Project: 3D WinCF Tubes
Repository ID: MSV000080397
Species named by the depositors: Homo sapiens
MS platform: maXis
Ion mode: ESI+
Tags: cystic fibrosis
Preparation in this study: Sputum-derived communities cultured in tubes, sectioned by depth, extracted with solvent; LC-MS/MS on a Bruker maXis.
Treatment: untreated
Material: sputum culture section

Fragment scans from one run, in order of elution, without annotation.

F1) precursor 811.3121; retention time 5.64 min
ions = [(809.5021,8),(790.8616,6),(715.2187,6),(589.7455,7),(572.8467,8),(522.7236,7),(427.1680,9),(427.1327,7),(426.1431,32),(425.1337,100),(410.1748,8),(409.1505,12),(365.2281,7),(336.8970,6),(310.0420,6),(289.2304,6),(134.9989,7),(132.9808,7)]

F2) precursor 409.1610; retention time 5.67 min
ions = [(409.1613,100),(365.8017,16),(352.2090,12),(301.9467,15),(245.1665,16),(200.9287,11),(187.9740,15),(146.0487,13),(145.0510,15),(137.1327,18),(136.0564,13),(135.1116,15),(133.1045,16),(125.0317,12),(124.1065,13),(123.1141,16),(120.0868,16),(93.0720,24)]

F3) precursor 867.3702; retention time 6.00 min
ions = [(793.5696,7),(709.0386,7),(584.7693,8),(569.1179,11),(476.8247,7),(456.7432,9),(455.1675,9),(454.1674,62),(454.1045,7),(453.1663,100),(438.2042,9),(437.1956,17),(436.4415,9),(409.1892,14),(322.9674,7),(249.2517,8),(193.0915,7),(142.9352,7)]

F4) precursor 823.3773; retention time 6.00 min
ions = [(627.0050,8),(592.8053,7),(582.9776,8),(439.1895,9),(438.1923,59),(437.2641,7),(437.1932,100),(435.1716,9),(409.1837,8),(406.3191,10),(309.2934,7),(288.9397,7),(281.1402,9),(237.0091,8),(184.0700,8),(176.0652,7),(135.0751,9),(119.0831,8)]

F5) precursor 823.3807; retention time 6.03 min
ions = [(784.8914,8),(635.4907,8),(575.9484,9),(570.9167,9),(502.1822,12),(439.1871,10),(438.1983,50),(437.2684,8),(437.1905,100),(415.2173,8),(402.0909,9),(380.9508,8),(290.2456,8),(277.1746,8),(242.8719,9),(213.1585,9),(184.0754,15),(118.0048,12)]

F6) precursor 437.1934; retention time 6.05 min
ions = [(437.1934,100),(422.2190,2),(409.0401,2),(378.2587,2),(374.3831,2),(333.2325,2),(303.1162,3),(246.0793,2),(234.9203,2),(199.0732,2),(178.0914,2),(159.0739,2),(145.0989,2),(133.1000,2),(119.0814,3),(110.9818,2),(96.9413,2),(84.0794,2)]

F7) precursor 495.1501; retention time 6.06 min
ions = [(438.1971,29),(437.1949,100),(383.3481,10),(379.1717,11),(368.1399,10),(366.1630,12),(357.1996,13),(342.1089,10),(315.1873,15),(261.1434,10),(259.1267,10),(250.8169,12),(241.9803,13),(238.9655,10),(220.9306,14),(181.1017,11),(110.0664,10),(84.0785,12)]

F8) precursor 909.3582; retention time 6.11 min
ions = [(628.5793,6),(499.1649,34),(498.1488,6),(496.1528,8),(495.1526,10),(493.1420,5),(492.1499,7),(491.1399,12),(487.3261,5),(439.1967,7),(438.1997,48),(437.2653,6),(437.1939,100),(431.2537,5),(421.4928,6),(205.0640,6),(147.0620,6),(140.0646,5)]

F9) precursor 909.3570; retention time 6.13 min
ions = [(815.7928,6),(578.5151,8),(577.5220,9),(499.1610,19),(497.1485,11),(496.1555,6),(495.1493,15),(491.1398,13),(489.1708,6),(489.1354,12),(479.0022,6),(439.2053,8),(438.1956,29),(437.2477,8),(437.1926,100),(307.1124,7),(168.0889,6),(162.0737,8)]

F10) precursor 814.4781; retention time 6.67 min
ions = [(546.2796,9),(359.2755,12),(293.1227,16),(257.1059,13),(239.0884,19),(201.0716,17),(190.1519,8),(189.1400,11),(185.0771,12),(184.0705,100),(171.1352,25),(153.1241,13),(135.1115,8),(129.0541,15),(111.0634,8),(95.0507,10),(93.0642,8),(85.0253,10)]

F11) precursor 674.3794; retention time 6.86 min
ions = [(674.3791,92),(529.3235,6),(528.3255,16),(527.3204,23),(504.2533,8),(503.2447,48),(383.2690,8),(382.2648,26),(381.2607,100),(357.1848,12),(333.1151,11),(316.1086,8),(315.1035,88),(245.0349,4),(211.1293,13),(171.1343,11),(169.0477,4),(129.0544,4)]

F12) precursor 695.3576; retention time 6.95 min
ions = [(695.3605,88),(693.4986,16),(551.5018,25),(542.2453,15),(526.2310,33),(525.2263,100),(517.4012,19),(500.2147,15),(366.3000,17),(301.0769,15),(251.0529,22),(235.9818,15),(207.0842,15),(192.9975,14),(184.0732,14),(162.0462,16),(155.0876,17),(129.0964,20)]

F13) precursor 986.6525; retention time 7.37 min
ions = [(549.2993,16),(484.3313,9),(483.3254,36),(482.3242,100),(481.6592,7),(465.3220,7),(464.3137,17),(424.3089,7),(421.2685,11),(419.8206,7),(379.1639,7),(342.3044,9),(341.3030,52),(340.8599,7),(319.2227,6),(284.0775,6),(209.9028,7),(198.0480,6)]

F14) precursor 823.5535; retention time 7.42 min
ions = [(766.5663,11),(529.3259,17),(528.3660,12),(528.3221,40),(527.3193,100),(526.3882,10),(526.2819,12),(526.1009,10),(414.0324,9),(381.2647,17),(364.2765,10),(360.2793,10),(341.2012,9),(340.3347,9),(338.9394,9),(185.0717,9),(184.0719,17),(102.0930,9)]

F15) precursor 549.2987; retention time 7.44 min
ions = [(547.4092,13),(487.2733,29),(447.3809,16),(403.2231,12),(381.1803,12),(380.1704,31),(379.1701,100),(335.2607,13),(275.1340,13),(234.1238,13),(233.1116,28),(215.0955,13),(212.1320,13),(202.1053,15),(165.0867,12),(149.0986,13),(136.0771,12),(104.9911,20)]

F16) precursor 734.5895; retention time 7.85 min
ions = [(597.4882,9),(591.5529,12),(590.5201,21),(556.3483,9),(551.4826,9),(349.2868,12),(339.2855,13),(226.7660,10),(201.1290,10),(184.1051,9),(184.0719,100),(171.1412,9),(164.0070,14),(150.0762,11),(145.1182,9),(140.0647,9),(89.0544,12),(86.0929,12)]

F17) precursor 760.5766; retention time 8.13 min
ions = [(618.5233,12),(583.2754,12),(577.3113,13),(575.5092,21),(573.2084,13),(506.2570,12),(495.4029,12),(379.1893,14),(371.2515,13),(253.2250,12),(186.0753,11),(185.0612,13),(184.0712,100),(184.0161,15),(146.8884,12),(135.0797,12),(134.0881,12),(133.0840,13)]

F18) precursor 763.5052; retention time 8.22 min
ions = [(763.5090,47),(760.5851,15),(621.4722,20),(618.5206,17),(617.5214,16),(579.5270,15),(578.5297,14),(577.5180,22),(575.5012,19),(464.3067,14),(326.1547,15),(311.2613,18),(215.0666,15),(185.0764,17),(184.0717,100),(146.9800,17),(135.1259,20),(133.0863,17)]

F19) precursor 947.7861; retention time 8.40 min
ions = [(908.4402,11),(884.4194,11),(804.5662,11),(749.5943,10),(666.4842,18),(619.5174,12),(618.5128,22),(618.3934,11),(617.5093,100),(586.5923,11),(520.1814,16),(419.2350,11),(355.2412,12),(299.1141,10),(216.9217,10),(157.8328,11),(157.1221,12),(150.0639,11)]

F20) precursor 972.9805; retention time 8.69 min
ions = [(660.2856,52),(659.2899,58),(655.3467,25),(654.3273,38),(641.2881,11),(639.3148,16),(638.3070,46),(637.6721,12),(637.3046,100),(634.6037,11),(633.0422,12),(632.6322,11),(563.9934,13),(386.7849,13),(339.3036,11),(339.1592,16),(338.1167,21),(335.2242,13)]

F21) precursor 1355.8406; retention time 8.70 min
ions = [(1134.6884,10),(762.4932,10),(721.4933,9),(720.5540,25),(719.5445,70),(718.5381,100),(716.4898,10),(659.4152,11),(655.4446,10),(637.2813,9),(602.3301,11),(579.5172,13),(578.6090,10),(578.5282,38),(577.5196,60),(557.7797,9),(466.3224,9),(381.2457,12)]

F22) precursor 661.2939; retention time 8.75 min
ions = [(661.2954,26),(659.3809,10),(659.2867,100),(629.5961,9),(496.1819,12),(439.2025,9),(408.2007,10),(289.1696,8),(288.9769,9),(266.2763,8),(265.2847,11),(265.2588,12),(264.2690,12),(256.8217,10),(252.2674,20),(208.0954,8),(175.1537,11),(155.0605,11)]

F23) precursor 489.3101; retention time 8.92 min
ions = [(489.3099,100),(481.0186,11),(429.1797,12),(419.2471,12),(342.2380,12),(303.1227,11),(290.0730,11),(255.1330,12),(251.0503,14),(199.0539,11),(184.0755,11),(182.0421,11),(180.9014,11),(159.0315,11),(143.0280,11),(140.0929,14),(118.0847,11),(97.0994,13)]

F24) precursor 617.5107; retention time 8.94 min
ions = [(617.5092,100),(615.5746,13),(579.5466,7),(440.3668,7),(349.2127,7),(342.3006,6),(292.8117,6),(283.2509,6),(281.0504,8),(248.1359,6),(184.0674,6),(183.8140,7),(181.0833,8),(177.1273,6),(171.1023,6),(162.0464,6),(125.1319,8),(101.0653,8)]

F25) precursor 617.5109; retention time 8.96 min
ions = [(617.5116,100),(615.5659,15),(614.9976,10),(609.7880,9),(339.2950,7),(337.0979,9),(313.2777,8),(301.2118,7),(281.0504,8),(278.8784,8),(267.1660,8),(264.2658,7),(236.1104,8),(233.0717,9),(229.1010,8),(211.0480,10),(200.0901,9),(172.1153,9)]

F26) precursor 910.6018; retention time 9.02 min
ions = [(762.1735,16),(738.3525,22),(703.6281,18),(655.3621,16),(579.5245,36),(578.5201,52),(577.6172,18),(577.5211,100),(305.9738,45),(303.2988,21),(239.2360,16),(228.9022,26),(191.0939,18),(184.0665,32),(164.0081,16),(162.1055,20),(162.0726,30),(95.0830,18)]

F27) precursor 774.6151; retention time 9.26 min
ions = [(772.6232,10),(772.5737,12),(732.4189,10),(634.5074,13),(633.5798,17),(589.5134,14),(571.5112,12),(339.3245,11),(314.2716,10),(275.1366,11),(264.2689,18),(252.2677,10),(205.1097,13),(185.0717,10),(184.0734,100),(177.1115,11),(163.1288,11),(110.1021,13)]

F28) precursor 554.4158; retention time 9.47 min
ions = [(552.3843,17),(535.5239,18),(534.5231,25),(534.5107,36),(512.9264,16),(412.3883,19),(411.3813,65),(385.3442,19),(282.2737,35),(278.2810,36),(264.2683,100),(253.2727,24),(250.2448,26),(235.2103,18),(208.1587,18),(155.0062,18),(95.0845,24),(83.9338,17)]

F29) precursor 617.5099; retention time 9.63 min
ions = [(617.5135,100),(615.5775,61),(574.4992,5),(476.3693,5),(467.4305,5),(330.2476,7),(302.2857,5),(288.8555,5),(287.2394,6),(228.2053,5),(221.2265,5),(199.1212,8),(182.0770,5),(177.1093,9),(165.0896,5),(133.0841,5),(124.9985,6),(89.0597,6)]

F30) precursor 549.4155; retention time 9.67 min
ions = [(516.5068,27),(438.9036,16),(373.2152,22),(289.1595,20),(282.2766,26),(264.2650,100),(252.2672,20),(230.1493,14),(188.1049,19),(177.1095,34),(148.0496,16),(139.1486,17),(132.0838,19),(131.0691,16),(102.0710,18),(89.0576,30),(86.1058,15),(80.0512,16)]

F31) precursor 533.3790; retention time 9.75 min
ions = [(533.3804,100),(531.2199,17),(409.3335,17),(403.2214,16),(341.3297,15),(285.0532,14),(283.2604,19),(282.2914,19),(269.1610,15),(264.2689,20),(251.1254,17),(241.1985,14),(222.1108,16),(199.0704,14),(179.9825,16),(172.0863,15),(165.0638,15),(98.9855,15)]

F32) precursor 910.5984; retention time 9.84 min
ions = [(910.5876,38),(762.4926,34),(740.5167,23),(656.4576,17),(593.2267,17),(581.5485,17),(579.5282,35),(578.5239,28),(577.5214,100),(339.2852,22),(305.9708,47),(247.1598,17),(241.1217,16),(239.2394,16),(164.0095,23),(162.0744,26),(120.9621,17),(97.0980,23)]

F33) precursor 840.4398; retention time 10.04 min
ions = [(782.5938,17),(780.5960,30),(780.4108,15),(778.6111,28),(731.4067,19),(659.5011,16),(657.5983,21),(654.6116,20),(578.5190,14),(577.5211,23),(566.1866,22),(550.1853,18),(539.1624,16),(509.1418,20),(282.2749,19),(227.9130,21),(184.0720,100),(117.0887,21)]

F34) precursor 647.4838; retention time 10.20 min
ions = [(647.4858,100),(645.6055,11),(645.5037,13),(645.4661,12),(644.5879,27),(610.5683,5),(391.2389,7),(339.2544,6),(336.2150,5),(335.2189,9),(264.2679,25),(252.2656,10),(229.1370,6),(222.0905,6),(183.1326,6),(133.1001,7),(118.0889,5),(109.1092,7)]

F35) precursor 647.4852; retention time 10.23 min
ions = [(647.4840,100),(645.4744,12),(645.0579,7),(644.5973,9),(644.5291,14),(630.6168,7),(590.4799,5),(462.3600,6),(391.2476,14),(335.2193,11),(315.2900,6),(300.8841,6),(284.2856,6),(264.2670,28),(264.2303,6),(263.2811,6),(183.1354,6),(103.0716,6)]

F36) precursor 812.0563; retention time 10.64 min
ions = [(812.0611,15),(796.6700,22),(634.6021,19),(409.2614,17),(337.2253,17),(320.2145,15),(313.7737,15),(261.1725,25),(233.1698,34),(229.1387,33),(203.1252,100),(200.1205,23),(184.0723,28),(177.1191,20),(175.1312,28),(157.1215,19),(117.0871,23),(87.0419,84)]

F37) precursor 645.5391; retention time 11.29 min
ions = [(645.5417,17),(643.5300,19),(635.4222,14),(628.6083,23),(615.4872,14),(611.6317,14),(595.4575,16),(591.4913,14),(589.5414,20),(579.8876,14),(570.3057,17),(303.2307,17),(265.2721,14),(264.2662,100),(262.2525,27),(252.2734,26),(161.0739,23),(133.0867,14)]

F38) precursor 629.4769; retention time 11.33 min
ions = [(629.4766,100),(602.1176,10),(589.4778,13),(588.5225,10),(588.3827,11),(370.7935,11),(341.3132,10),(339.2999,9),(337.2269,9),(318.2133,10),(317.2089,35),(265.2502,11),(187.1473,10),(133.0852,10),(120.0744,12),(111.1132,17),(107.0760,9),(97.0631,10)]

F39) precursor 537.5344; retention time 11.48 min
ions = [(416.0330,12),(415.0336,21),(359.0292,12),(344.9942,12),(301.0602,23),(300.0582,34),(299.2982,36),(299.0618,100),(283.2792,34),(282.2792,93),(281.1011,13),(281.0496,18),(264.2666,21),(262.2544,23),(243.1175,12),(223.0625,18),(147.0643,28),(93.0685,26)]

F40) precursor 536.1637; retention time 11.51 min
ions = [(504.1162,16),(430.4141,17),(418.0396,26),(415.0308,33),(359.0314,15),(344.9781,19),(313.1656,15),(299.3008,46),(299.0583,35),(283.2836,22),(282.2782,100),(282.0474,15),(281.0497,31),(262.2549,33),(253.2666,15),(208.0298,17),(149.0428,34),(147.0655,20)]

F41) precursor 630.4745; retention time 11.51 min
ions = [(630.4794,100),(628.4555,39),(628.3409,44),(627.5230,43),(621.4981,39),(591.4182,41),(560.5301,36),(516.3224,39),(340.2885,45),(317.2087,82),(313.2733,59),(311.2899,38),(250.2260,52),(184.1108,40),(177.1301,52),(120.9689,55),(90.9745,37),(82.9424,42)]

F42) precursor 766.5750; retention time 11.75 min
ions = [(766.5786,100),(763.5068,28),(762.5017,18),(722.4830,13),(631.5327,14),(579.5199,19),(578.5247,20),(577.5128,25),(461.2574,12),(437.3638,12),(412.3760,12),(263.1422,12),(214.1056,12),(181.0991,12),(170.1206,11),(170.0688,11),(129.0468,11),(121.1020,12)]

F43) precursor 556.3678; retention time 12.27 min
ions = [(554.7869,47),(554.5652,52),(554.4150,56),(554.3686,46),(553.8508,49),(531.9024,46),(327.1987,45),(298.3166,59),(264.2683,64),(252.2666,82),(239.1435,42),(216.9203,50),(185.8757,45),(133.0811,42),(89.0552,48),(87.0419,100),(85.1014,53),(64.0440,47)]

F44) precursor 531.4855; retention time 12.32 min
ions = [(531.4833,100),(529.5497,15),(529.5099,15),(529.3642,14),(528.5625,17),(419.3206,11),(377.3707,11),(345.7518,11),(295.1704,14),(284.3058,11),(284.2757,15),(267.2799,15),(256.2616,11),(198.9951,15),(197.1235,16),(158.9614,11),(151.1155,16),(136.0404,12)]

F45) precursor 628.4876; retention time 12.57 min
ions = [(575.5654,9),(575.4987,9),(562.5056,22),(561.5025,45),(560.5533,15),(560.4993,100),(537.8790,9),(510.7929,10),(467.3605,9),(356.0691,11),(355.2818,15),(337.2709,15),(313.2714,11),(274.2626,10),(195.1656,11),(121.0865,9),(97.0997,13),(83.0833,13)]

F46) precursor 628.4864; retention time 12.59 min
ions = [(626.6120,9),(626.5002,7),(594.5443,7),(593.5095,10),(575.5021,13),(562.5023,24),(561.5015,43),(560.5779,9),(560.4991,100),(394.0792,7),(314.2707,9),(308.0466,7),(276.7247,7),(270.9843,7),(213.1092,8),(121.0977,8),(107.9640,7),(95.0850,9)]

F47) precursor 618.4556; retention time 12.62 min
ions = [(603.6028,11),(572.9886,16),(562.4989,28),(561.4962,56),(560.4944,100),(557.4827,11),(552.2103,13),(418.1887,12),(338.3430,11),(313.2807,13),(291.1534,12),(291.1026,12),(280.2273,15),(252.2607,14),(247.0843,13),(173.1257,18),(168.1118,10),(97.0646,12)]

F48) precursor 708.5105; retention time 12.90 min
ions = [(706.4299,12),(665.4639,13),(664.4540,27),(663.4509,94),(611.5518,9),(608.3940,50),(607.3882,100),(552.3306,41),(551.3258,64),(535.4077,10),(497.2721,11),(496.2596,21),(495.2639,32),(478.1673,9),(439.1973,11),(246.9474,9),(209.1263,10),(184.0728,13)]

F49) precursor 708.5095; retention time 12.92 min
ions = [(664.4564,46),(663.4512,99),(608.3907,66),(607.3888,100),(553.3302,11),(552.3275,36),(552.2717,9),(551.3239,94),(551.0438,9),(496.2711,20),(495.2679,65),(439.2065,10),(326.9019,9),(185.0746,14),(184.0698,16),(170.0262,10),(107.0838,12),(87.0417,10)]

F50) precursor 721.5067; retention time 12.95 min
ions = [(686.4375,8),(685.4356,100),(684.9568,4),(666.4854,10),(663.4465,12),(635.7670,5),(608.3870,6),(607.3900,6),(578.5229,21),(577.5159,34),(552.3287,8),(551.3262,10),(496.2577,5),(488.5910,4),(175.1355,5),(145.0824,5),(97.0617,5),(95.0842,5)]

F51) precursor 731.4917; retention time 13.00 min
ions = [(727.4963,6),(689.4366,4),(688.4441,28),(687.4390,100),(686.4360,100),(685.4268,7),(607.4084,7),(592.5430,5),(592.4944,5),(591.5260,10),(591.4746,3),(466.4041,4),(337.2660,4),(258.1138,4),(226.9489,5),(184.0719,8),(87.0377,3),(83.0836,4)]

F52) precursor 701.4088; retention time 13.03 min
ions = [(701.4120,15),(699.4492,9),(631.5737,8),(618.5033,9),(613.6728,9),(503.3372,8),(459.2880,9),(369.0796,8),(303.1506,9),(295.1023,10),(294.9486,14),(200.1184,10),(185.0662,8),(184.0717,100),(124.9986,9),(117.0846,10),(107.0819,11),(81.0702,8)]
